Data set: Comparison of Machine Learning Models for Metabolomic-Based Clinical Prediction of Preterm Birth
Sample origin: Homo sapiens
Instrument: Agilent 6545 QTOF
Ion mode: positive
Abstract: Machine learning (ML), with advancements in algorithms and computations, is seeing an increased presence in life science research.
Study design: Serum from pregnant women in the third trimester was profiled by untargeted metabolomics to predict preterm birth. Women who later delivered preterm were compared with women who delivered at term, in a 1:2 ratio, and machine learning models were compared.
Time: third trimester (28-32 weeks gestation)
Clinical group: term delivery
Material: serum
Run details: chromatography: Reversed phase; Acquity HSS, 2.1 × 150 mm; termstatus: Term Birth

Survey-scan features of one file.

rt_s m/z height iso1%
326 638.723 4.3e2 -
326 100.112 3.1e2 -
326 197.079 4.0e2 -
326 237.110 7.5e2 -
327 209.115 6.9e2 -
327 523.307 4.8e2 -
327 221.115 4.8e2 -
327 107.070 6.3e2 -
327 247.086 5.2e2 -
327 281.135 3.9e2 -
327 89.060 3.4e2 -
328 425.299 7.8e2 -
328 180.160 3.7e2 -
328 88.509 3.0e2 -
328 373.182 5.8e2 -
329 115.961 3.3e2 -
329 182.190 3.8e2 -
329 287.146 7.5e2 -
329 343.172 7.4e2 -
329 223.169 5.1e2 -
329 112.955 3.0e2 -
330 241.204 4.8e2 -
330 406.248 3.7e2 -
330 191.068 5.6e2 -
330 279.120 1.1e3 -
330 273.169 8.4e2 -
330 134.547 7.0e2 -
330 171.101 3.3e2 -
331 227.059 7.3e2 -
331 233.076 1.0e3 -
331 125.541 4.1e2 -
331 253.140 1.1e3 -
331 211.094 6.8e2 -
332 223.094 6.1e2 -
333 215.127 4.0e2 -
333 277.102 3.1e2 -
333 214.917 3.8e2 -
334 100.112 3.7e2 -
334 91.007 2.6e2 -
335 160.991 1.0e3 -
